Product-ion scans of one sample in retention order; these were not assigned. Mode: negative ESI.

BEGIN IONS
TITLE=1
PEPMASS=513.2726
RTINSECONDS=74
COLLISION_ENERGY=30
333.2072 999
333.1915 170
315.1945 183
289.1742 53
277.2108 671
276.2038 189
275.1942 154
271.2054 170
253.1943 66
253.0887 49
206.1253 89
196.0586 130
177.1319 82
169.0833 242
155.0693 77
147.1202 100
143.0695 74
59.0139 48
END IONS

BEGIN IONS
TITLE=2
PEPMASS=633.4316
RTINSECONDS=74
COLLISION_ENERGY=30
59.0138 999
END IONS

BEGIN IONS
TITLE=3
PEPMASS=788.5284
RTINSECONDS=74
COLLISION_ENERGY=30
752.5921 200
752.5679 200
752.5515 999
750.6089 100
750.5532 100
750.5300 998
738.4881 495
728.5383 197
714.5181 97
510.2433 165
510.2116 165
319.2271 260
281.2346 122
275.1981 302
END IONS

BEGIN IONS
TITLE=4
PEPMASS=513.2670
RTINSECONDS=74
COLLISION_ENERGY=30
333.1991 999
315.1900 282
277.2122 911
276.2024 293
275.1970 59
253.1921 281
240.0493 328
217.1245 208
185.0810 96
177.1216 188
169.0909 321
155.0697 308
END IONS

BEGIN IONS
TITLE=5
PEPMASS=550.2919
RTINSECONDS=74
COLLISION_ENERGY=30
421.2661 964
343.2211 290
254.2164 999
61.9886 802
END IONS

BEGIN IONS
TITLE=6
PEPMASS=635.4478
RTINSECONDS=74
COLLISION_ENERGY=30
635.4564 270
575.4087 685
255.2427 171
125.0328 419
59.0139 999
END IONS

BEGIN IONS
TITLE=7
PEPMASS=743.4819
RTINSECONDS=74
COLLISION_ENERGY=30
743.4822 999
507.2981 36
507.2663 255
507.2407 18
481.2572 40
415.2216 21
253.2120 52
END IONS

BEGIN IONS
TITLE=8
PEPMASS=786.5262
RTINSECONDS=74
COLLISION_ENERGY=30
786.5165 999
768.5150 33
750.5463 285
750.4993 13
726.5468 185
723.5201 57
END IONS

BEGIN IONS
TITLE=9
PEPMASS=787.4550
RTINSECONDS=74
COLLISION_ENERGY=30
751.5547 999
751.5307 228
727.5476 954
537.2643 314
509.2441 799
509.2158 94
END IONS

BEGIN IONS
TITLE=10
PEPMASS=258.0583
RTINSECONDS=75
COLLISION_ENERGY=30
118.0284 353
94.0319 631
59.0200 999
END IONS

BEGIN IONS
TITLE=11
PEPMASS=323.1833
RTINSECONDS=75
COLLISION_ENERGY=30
305.2092 584
209.1193 966
194.0544 698
143.0337 999
124.0412 186
109.0642 175
83.0479 457
59.0124 513
END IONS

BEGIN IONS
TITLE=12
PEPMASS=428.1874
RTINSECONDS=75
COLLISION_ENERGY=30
61.9889 999
END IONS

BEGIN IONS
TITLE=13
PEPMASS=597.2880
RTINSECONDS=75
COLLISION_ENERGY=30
597.2911 999
301.2133 7
61.9882 7
END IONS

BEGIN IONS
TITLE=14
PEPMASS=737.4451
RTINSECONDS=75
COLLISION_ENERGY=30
737.5425 38
737.4484 999
737.2203 6
END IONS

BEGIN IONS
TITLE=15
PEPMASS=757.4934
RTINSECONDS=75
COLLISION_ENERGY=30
757.4917 999
737.4661 39
737.4431 53
737.4151 33
715.4802 16
521.2886 188
293.2416 21
253.2094 10
END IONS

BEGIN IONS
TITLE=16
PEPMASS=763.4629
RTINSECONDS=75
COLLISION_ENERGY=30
763.4654 999
END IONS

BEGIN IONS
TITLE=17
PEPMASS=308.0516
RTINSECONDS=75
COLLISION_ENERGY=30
160.0389 415
148.1162 999
98.0279 325
96.0525 643
43.0178 323
END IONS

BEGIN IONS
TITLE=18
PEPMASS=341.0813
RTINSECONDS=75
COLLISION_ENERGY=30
341.0784 999
211.0200 89
161.0515 26
125.0301 46
115.0471 66
59.0127 47
END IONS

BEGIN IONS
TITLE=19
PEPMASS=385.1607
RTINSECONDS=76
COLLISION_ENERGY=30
349.2575 999
347.2443 598
265.1460 522
227.2070 483
135.0473 497
109.0290 335
65.9981 174
61.9871 84
59.0148 411
END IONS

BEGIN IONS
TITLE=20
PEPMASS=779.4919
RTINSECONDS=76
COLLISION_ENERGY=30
779.4968 999
729.5306 24
705.5596 16
332.2605 5
61.9881 7
END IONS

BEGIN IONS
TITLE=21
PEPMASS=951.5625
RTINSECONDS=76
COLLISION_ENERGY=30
951.5740 999
919.5425 78
863.4683 30
END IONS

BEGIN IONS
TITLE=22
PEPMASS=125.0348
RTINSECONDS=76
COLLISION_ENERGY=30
42.0001 999
END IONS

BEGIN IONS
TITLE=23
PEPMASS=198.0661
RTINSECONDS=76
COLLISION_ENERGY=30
41.0033 999
END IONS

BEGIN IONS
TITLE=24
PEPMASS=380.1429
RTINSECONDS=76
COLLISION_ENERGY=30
162.0529 359
126.0607 475
116.9294 610
61.9886 999
END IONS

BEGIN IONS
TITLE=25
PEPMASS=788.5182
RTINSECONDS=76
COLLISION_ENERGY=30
788.5214 999
786.0258 169
752.5590 207
750.5338 331
714.4922 121
510.2333 34
END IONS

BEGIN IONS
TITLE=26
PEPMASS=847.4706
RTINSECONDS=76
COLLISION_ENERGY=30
847.4597 72
813.5633 155
773.5713 113
765.4802 999
750.5670 118
726.5355 73
END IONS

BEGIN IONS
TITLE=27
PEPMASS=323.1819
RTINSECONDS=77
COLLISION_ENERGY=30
305.2092 579
265.1417 742
227.1984 999
163.1122 212
161.0425 315
151.1200 204
143.1054 297
83.0518 75
59.0133 191
END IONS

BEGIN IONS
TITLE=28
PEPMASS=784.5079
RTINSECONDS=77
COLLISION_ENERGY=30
784.5029 999
751.5719 75
748.5428 50
748.5281 150
748.5108 50
737.5327 248
724.5114 98
347.2594 34
END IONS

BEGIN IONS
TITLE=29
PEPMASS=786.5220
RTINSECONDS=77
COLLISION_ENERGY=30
786.5279 999
750.5497 451
726.5454 41
723.5146 64
570.4801 49
END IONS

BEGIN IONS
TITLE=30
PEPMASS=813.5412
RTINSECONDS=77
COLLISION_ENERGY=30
813.5508 442
753.5670 287
753.5294 60
752.5724 209
751.5449 60
750.5306 179
739.5070 297
61.9892 999
END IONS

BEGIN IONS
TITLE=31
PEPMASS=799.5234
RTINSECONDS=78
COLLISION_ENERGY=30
799.5261 269
752.5607 163
739.5408 420
725.5457 400
678.5297 62
61.9878 999
60.9901 46
END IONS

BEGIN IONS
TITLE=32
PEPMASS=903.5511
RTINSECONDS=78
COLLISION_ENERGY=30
903.5435 999
750.5750 36
750.5468 107
723.5164 134
722.5088 21
113.0286 8
END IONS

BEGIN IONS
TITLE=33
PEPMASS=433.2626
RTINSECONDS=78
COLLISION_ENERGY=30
433.2593 999
347.2632 53
319.2230 404
289.1835 96
269.2034 46
255.2476 45
253.2174 202
175.1116 37
167.0091 401
155.0700 141
131.0035 97
127.0762 127
112.0390 90
110.9828 119
83.0492 26
81.0371 127
78.9593 50
65.9964 69
END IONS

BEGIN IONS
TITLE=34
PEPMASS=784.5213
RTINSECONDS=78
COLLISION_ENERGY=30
784.5201 999
748.5533 508
748.5144 226
738.5504 90
665.4975 21
327.2401 105
END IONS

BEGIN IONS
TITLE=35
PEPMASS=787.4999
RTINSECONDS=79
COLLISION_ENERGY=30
751.5519 999
537.2635 49
509.2366 124
END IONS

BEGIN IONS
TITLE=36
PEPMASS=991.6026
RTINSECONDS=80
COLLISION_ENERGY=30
931.5359 912
750.5561 48
673.3392 235
655.3326 576
397.1329 126
379.1239 88
275.1983 218
240.0517 999
196.0594 184
END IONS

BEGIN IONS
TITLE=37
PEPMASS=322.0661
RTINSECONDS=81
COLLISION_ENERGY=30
278.0544 117
196.0579 587
166.0602 270
143.0369 753
124.0498 156
124.0375 389
112.0392 999
97.0319 275
66.0065 256
65.9984 426
END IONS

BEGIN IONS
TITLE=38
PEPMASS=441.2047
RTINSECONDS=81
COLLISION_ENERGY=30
279.2245 999
61.9896 588
59.0162 344
END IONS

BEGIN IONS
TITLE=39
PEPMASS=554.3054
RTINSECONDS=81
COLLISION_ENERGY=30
275.2017 799
155.0684 999
END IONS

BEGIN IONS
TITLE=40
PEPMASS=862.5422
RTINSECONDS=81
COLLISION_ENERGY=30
830.5742 295
800.5591 72
752.5805 105
752.5399 404
750.5584 999
736.5502 69
625.3318 96
111.0176 67
END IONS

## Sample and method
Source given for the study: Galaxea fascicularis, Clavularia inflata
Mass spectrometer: ABI Sciex 6600 TripleTOF
Preparation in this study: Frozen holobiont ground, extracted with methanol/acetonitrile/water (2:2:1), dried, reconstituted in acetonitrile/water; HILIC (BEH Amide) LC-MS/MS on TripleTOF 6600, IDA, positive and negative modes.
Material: whole coral holobiont
Method: HILIC, negative mode
Time: 72 h
Treatment: heat stress (33 °C)
Project: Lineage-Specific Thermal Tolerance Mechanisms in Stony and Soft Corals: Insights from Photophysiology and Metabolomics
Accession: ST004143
